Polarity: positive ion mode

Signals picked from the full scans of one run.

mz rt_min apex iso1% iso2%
1066.310 0.96 7.2e1 66 -
484.116 0.96 7.1e1 - -
261.038 0.96 6.3e1 - -
797.127 0.98 6.2e1 - -
517.002 0.99 7.7e1 - -
859.125 0.99 6.0e1 - -
118.086 1.01 8.9e1 - -
460.201 1.01 7.7e1 - -
277.031 1.12 5.2e1 - -
276.117 1.17 7.7e1 - -
277.105 1.24 6.1e1 - -
152.056 1.26 7.6e1 - -
118.087 1.29 1.3e2 - -
349.072 1.30 5.3e1 - -
141.959 1.31 5.1e1 - -
161.093 1.32 9.3e1 - -
150.058 1.43 1.7e2 - -
133.032 1.43 9.2e1 - -
143.034 1.47 8.9e1 - -
169.011 1.48 4.1e2 8 -
462.978 1.48 2.8e2 - -
242.991 1.48 2.3e2 - -
113.023 1.48 1.2e2 - -
141.018 1.48 1.2e2 - -
222.062 1.48 1.0e2 - -
227.018 1.48 9.7e1 - -
464.981 1.48 7.1e1 - -
242.988 1.49 2.0e2 - -
125.023 1.49 1.2e2 - -
337.087 1.50 3.8e2 34 -
338.090 1.50 9.9e1 - -
322.082 1.50 8.3e1 - -
673.173 1.50 7.6e1 - -
450.975 1.50 6.9e1 - -
393.982 1.51 1.7e2 - -
322.086 1.51 9.0e1 - -
129.018 1.51 1.3e2 - -
139.003 1.51 1.2e2 - -
438.987 1.51 8.5e1 - -
155.033 1.51 6.0e1 - -
130.051 1.60 5.8e1 - -
141.959 1.70 7.1e1 - -
158.962 1.81 5.9e1 - -
514.126 1.81 5.3e1 - -
322.083 1.82 2.7e2 29 -
514.118 1.82 6.6e1 - -
643.162 1.83 1.0e2 - -
113.033 1.84 1.8e2 - -
182.077 1.89 5.3e2 - -
165.052 1.89 3.9e2 - -
136.075 1.89 2.1e2 - -
613.153 1.89 1.5e2 25 18
123.044 1.89 8.5e1 - -
147.045 1.89 8.2e1 - -
308.083 1.89 6.3e1 - -
119.048 1.89 5.4e1 - -
307.076 1.89 2.1e2 21 -
101.023 1.89 1.0e2 - -
484.112 1.89 6.7e1 - -
289.974 1.90 6.0e1 - -
348.069 1.96 1.9e2 - -
132.099 1.97 3.9e2 - -
136.060 1.99 4.6e2 10 -
270.110 1.99 7.5e1 - -
269.110 2.00 4.0e2 - -
113.964 2.14 5.7e1 - -
141.957 2.33 5.7e1 - -
141.960 2.42 5.6e1 - -
121.086 2.56 1.0e2 - -
120.078 2.57 4.9e2 - -
141.959 2.60 5.5e1 - -
281.149 2.68 6.4e1 - -
113.963 2.70 5.8e1 - -
220.118 2.71 1.8e2 - -
203.139 2.86 6.5e1 - -
130.967 2.89 6.2e1 - -
128.952 2.90 5.9e1 - -
158.963 2.91 1.0e2 - -
319.139 2.94 6.4e1 14 -
298.098 3.04 5.6e1 - -
235.146 3.11 1.9e2 - -
189.072 3.20 1.2e2 - -
188.065 3.21 7.1e2 - -
205.096 3.21 3.2e2 18 -
307.170 3.24 6.1e1 - -
177.055 3.27 1.0e2 - -
128.953 3.28 5.2e1 - -
231.171 3.36 1.0e2 - -
826.089 3.37 7.0e1 55 -
177.052 3.38 4.9e2 13 -
386.083 3.38 7.4e1 - -
177.055 3.56 2.3e2 15 -
440.001 3.57 5.3e1 - -
581.140 3.61 3.1e3 27 8
563.137 3.61 6.8e1 - -
613.136 3.61 5.2e1 - -
611.157 3.70 1.6e2 28 13
581.150 3.74 3.0e2 39 -
130.967 3.74 5.4e1 - -
635.065 3.80 5.2e1 - -
581.135 3.81 5.6e3 - -
582.148 3.81 1.9e3 25 6
613.136 3.81 1.3e2 - -
1161.280 3.81 9.7e1 46 -
608.100 3.81 7.6e1 - -
634.055 3.81 6.3e1 - -
580.139 3.81 1.6e2 - -
563.133 3.81 1.2e2 29 -
1214.204 3.81 7.7e1 - -
607.593 3.81 5.6e1 - -
579.128 3.82 8.6e1 - -
245.187 3.87 7.3e1 - -
634.065 3.87 6.2e1 - -
655.189 3.88 6.6e1 - -
565.144 3.90 4.4e3 32 8
547.140 3.91 1.4e2 35 9
233.086 3.91 6.4e1 - -
209.156 3.92 1.2e2 - -
664.068 3.92 8.1e1 - -
611.153 3.93 3.6e3 31 9
665.073 3.93 9.2e1 - -
610.150 3.93 8.2e1 - -
643.148 3.93 6.3e1 42 -
449.107 3.94 9.1e1 - -
130.969 3.97 5.4e1 - -
757.212 3.97 5.1e1 41 -
565.149 3.99 8.4e2 - -
595.163 4.01 2.4e2 25 6
565.125 4.07 6.4e3 - -
566.153 4.07 2.9e3 23 -
547.141 4.07 2.6e2 - -
1130.299 4.07 8.9e1 - -
1694.440 4.07 8.5e1 - -
619.067 4.07 6.7e1 - -
1182.205 4.08 1.3e2 99 43
548.136 4.08 9.1e1 - -
592.107 4.08 7.8e1 48 -
665.067 4.08 6.3e1 - -
339.072 4.10 7.7e1 - -
587.136 4.10 6.6e1 - -
1066.153 4.12 5.9e1 - -
450.108 4.13 9.2e2 - -
431.096 4.13 1.3e2 - -
447.095 4.14 6.5e1 - -
492.115 4.14 6.4e1 - -
565.143 4.16 4.6e3 - -
547.140 4.17 1.9e2 30 11
619.064 4.17 5.7e1 - -
1129.294 4.17 5.5e1 69 -
625.174 4.18 9.8e1 23 -
618.075 4.18 8.1e1 - -
463.115 4.25 1.9e3 - -
464.124 4.25 5.2e2 28 -
445.112 4.25 2.1e2 - -
462.115 4.25 9.3e1 - -
130.966 4.26 5.3e1 - -
236.181 4.27 2.7e2 - -
648.071 4.29 2.3e2 - -
596.164 4.30 3.4e3 23 6
433.111 4.30 4.7e2 20 7
649.080 4.30 2.1e2 27 21
1242.227 4.30 1.8e2 - -
1837.394 4.30 6.1e1 - -
617.152 4.31 5.9e1 - -
480.218 4.35 1.1e2 - -
130.970 4.35 5.3e1 - -
128.955 4.35 5.4e1 - -
579.167 4.36 1.7e2 - -
130.967 4.37 5.6e1 - -
239.128 4.38 7.0e1 - -
105.035 4.39 6.5e1 - -
757.191 4.40 8.5e2 41 8
197.082 4.40 6.6e1 - -
566.149 4.40 5.2e1 45 -
179.071 4.41 1.5e2 - -
655.184 4.41 9.7e1 - -
787.201 4.42 1.0e3 39 11
678.084 4.42 1.7e2 - -
679.092 4.42 1.5e2 28 -
463.125 4.42 1.3e2 - -
626.175 4.43 2.1e3 25 -
463.118 4.43 1.3e2 - -
1303.258 4.43 5.8e1 78 -
535.140 4.46 4.8e2 28 10
480.218 4.46 7.1e1 - -
128.953 4.50 5.3e1 - -
113.963 4.53 5.6e1 16 -
579.169 4.54 6.1e1 - -
433.106 4.57 1.6e3 - -
434.117 4.57 4.0e2 - -
609.178 4.58 1.4e2 - -
130.967 4.59 6.2e1 - -
579.159 4.60 7.2e1 49 12
503.189 4.66 2.0e2 28 -
741.189 4.66 5.3e1 - -
946.156 4.70 8.5e1 - -
411.103 4.70 5.5e1 - -
448.128 4.71 9.7e2 23 -
429.116 4.71 5.7e2 22 -
430.117 4.71 1.5e2 - -
463.116 4.73 1.7e3 - -
464.125 4.73 4.6e2 - -
639.183 4.74 9.0e1 - -
449.112 4.74 2.4e2 - -
271.063 4.77 8.2e1 - -
128.952 4.80 5.8e1 - -
801.216 4.85 1.8e3 40 12
478.135 4.85 9.8e2 21 6
459.127 4.85 3.1e2 20 -
1294.328 4.85 6.0e1 - -
477.125 4.86 3.1e3 - -
970.262 4.86 1.3e2 - -
1293.347 4.86 1.3e2 - -
741.195 4.87 1.6e3 36 10
1233.319 4.87 1.0e2 72 -
493.120 4.88 3.8e3 - -
494.130 4.88 1.2e3 - -
495.140 4.88 3.1e2 - -
1263.332 4.88 2.7e2 66 -
333.090 4.88 1.6e2 - -
985.258 4.88 9.2e1 - -
330.074 4.88 8.2e1 - -
774.229 4.89 1.4e2 - -
771.208 4.90 4.5e3 35 10
825.124 4.90 7.5e1 34 32
824.124 4.90 8.3e1 - -
655.185 4.92 1.0e2 - -
301.070 4.94 3.8e2 20 -
463.122 4.94 2.5e2 28 -
515.149 4.96 7.4e2 33 -
677.203 4.96 1.3e2 - -
789.151 4.96 5.5e1 - -
671.189 5.01 5.9e1 - -
158.962 5.01 1.3e2 - -
639.189 5.04 4.0e2 - -
609.180 5.08 2.1e2 - -
577.155 5.10 2.3e2 - -
509.128 5.10 1.4e2 - -
577.150 5.11 3.0e2 - -
741.198 5.14 3.6e2 40 -
801.222 5.16 5.8e1 - -
771.209 5.17 2.3e2 44 -
113.965 5.21 6.8e1 - -
113.963 5.27 6.6e1 - -
493.126 5.31 1.7e3 26 -
985.253 5.31 6.4e1 - -
463.123 5.34 2.8e2 - -
128.953 5.44 6.0e1 - -
493.130 5.53 1.3e2 - -
689.202 5.54 1.6e2 38 -
514.146 5.54 1.0e2 - -
764.179 5.54 7.1e1 87 -
791.154 5.54 5.3e1 - -
719.211 5.55 3.1e3 34 10
515.150 5.55 9.6e2 28 -
754.250 5.55 4.2e2 41 -
759.209 5.55 1.9e2 41 -
831.161 5.55 1.8e2 42 17
790.138 5.55 6.6e1 79 -
689.204 5.72 1.2e2 42 14
579.126 5.74 2.6e3 30 8
1157.257 5.74 8.4e1 - -
611.129 5.74 6.7e1 - -
578.118 5.76 6.9e1 - -
549.119 5.79 7.4e2 - -
745.190 5.83 1.4e2 - -
775.203 5.91 7.2e2 40 12
1705.174 5.98 5.6e1 - -
745.194 6.00 1.9e2 41 -
158.962 6.00 1.4e2 - -
805.214 6.00 6.8e1 - -
113.965 6.01 7.5e1 - -
727.179 6.07 7.9e1 - -
775.199 6.08 6.6e2 41 -
128.953 6.16 6.9e1 - -
113.967 6.29 6.7e1 - -
111.019 6.40 6.5e1 - -
128.951 6.42 6.7e1 - -
130.968 6.48 8.1e1 - -
158.961 6.49 1.4e2 - -
186.957 6.67 6.1e1 - -
128.952 6.90 5.9e1 - -
113.965 6.92 7.6e1 - -
186.957 7.02 5.4e1 13 -
331.081 7.11 1.6e2 - -
293.212 7.15 9.5e1 - -
364.131 7.19 7.2e1 - -
364.137 7.20 8.2e1 - -
275.200 7.20 1.9e2 21 -
351.215 7.20 5.2e1 - -
113.966 7.22 6.3e1 - -
141.961 7.26 5.1e1 - -
128.953 7.30 6.3e1 - -
186.960 7.48 5.2e1 - -
128.951 7.50 5.5e1 - -
277.221 7.55 5.2e1 - -
295.227 7.64 8.9e1 - -
195.135 7.64 6.5e1 - -
277.217 7.65 5.4e1 - -
141.960 7.81 5.3e1 - -
186.961 7.84 5.5e1 - -
158.962 7.86 1.6e2 - -
128.953 7.93 6.5e1 - -
186.958 8.00 5.8e1 - -
113.965 8.24 7.2e1 17 -
141.962 8.37 6.0e1 - -
186.955 8.57 5.3e1 - -
186.959 8.62 5.4e1 - -
130.968 8.72 6.8e1 - -
186.960 8.72 6.0e1 - -
186.956 8.78 5.6e1 17 -
128.952 8.81 5.2e1 - -
128.955 8.94 5.4e1 - -
128.953 9.09 5.4e1 - -
186.959 9.12 5.6e1 - -
409.163 9.19 5.7e1 - -
105.071 9.19 5.2e1 - -
432.236 9.22 1.5e2 30 -
387.179 9.23 3.6e2 26 -
418.222 9.23 1.1e2 - -
130.968 9.41 5.8e1 - -
113.965 9.72 6.6e1 - -
141.963 9.72 5.6e1 - -
113.965 10.05 5.9e1 - -
186.961 10.19 5.2e1 - -
497.307 10.23 5.6e1 40 -
699.353 10.24 5.7e1 41 -
353.266 10.27 1.3e2 - -
158.962 10.27 9.7e1 - -
141.965 10.42 5.2e1 - -
519.322 10.43 5.4e1 - -
659.362 10.45 5.5e1 - -
699.353 10.52 9.5e1 - -
730.281 10.52 9.2e1 54 -
694.401 10.53 9.2e1 53 -
354.271 10.54 5.8e1 - -
476.276 10.57 1.2e2 - -
518.322 10.62 3.0e2 35 -
694.393 10.69 1.0e2 35 16
353.269 10.71 2.2e2 29 -
519.331 10.75 5.4e1 - -
333.246 11.04 9.2e1 - -
277.215 11.08 1.9e2 - -
113.965 11.09 5.9e1 - -
478.287 11.15 1.6e2 - -
141.960 11.19 5.1e1 - -
521.340 11.20 1.8e2 - -
333.245 11.25 1.2e2 - -
579.279 11.26 7.9e1 - -
353.268 11.27 9.8e1 - -
487.242 11.38 8.1e1 32 -
579.282 11.42 9.2e1 - -
335.262 11.44 7.8e1 30 -
532.340 11.55 6.0e1 31 -
537.301 11.56 8.4e1 - -
478.291 11.58 3.9e2 28 -
487.246 11.58 7.9e1 - -
522.338 11.58 5.3e1 - -
335.257 11.61 8.4e1 - -
520.334 11.62 8.7e2 31 -
261.222 11.68 5.5e1 - -
353.268 11.69 2.2e2 25 -
279.229 11.73 5.1e1 - -
158.964 11.90 6.0e1 - -
141.961 11.97 5.6e1 - -
335.277 12.02 8.3e1 - -
401.286 12.04 6.1e1 - -
139.990 12.04 5.3e1 - -
454.292 12.08 8.0e1 37 -
401.284 12.13 6.9e1 - -
497.341 12.14 8.4e1 - -
496.336 12.26 3.2e2 31 -
522.347 12.33 9.0e1 - -
139.990 12.45 5.5e1 - -
141.966 12.47 5.6e1 - -
522.351 12.59 1.0e2 - -
522.355 12.60 1.1e2 - -
337.271 12.84 5.9e1 - -
366.375 13.01 5.7e1 - -
337.273 13.03 6.3e1 - -
337.278 13.05 6.7e1 - -
143.964 13.21 5.2e1 - -
366.371 13.27 5.9e1 - -
139.988 13.36 7.0e1 - -
465.261 13.46 7.3e1 - -
311.260 13.48 2.0e2 - -
539.187 13.50 5.9e1 - -
312.261 13.50 5.3e1 - -
139.989 13.57 8.4e1 - -
139.987 13.67 6.3e1 - -
312.266 13.67 5.8e1 - -
311.258 13.68 2.4e2 - -
465.261 13.68 7.6e1 - -
340.357 13.69 6.8e1 - -
539.191 13.72 6.2e1 - -
141.984 13.72 6.0e1 - -
340.363 13.72 6.4e1 - -
184.987 13.77 6.0e1 - -
184.987 14.12 7.0e1 - -
141.982 14.14 5.4e1 - -
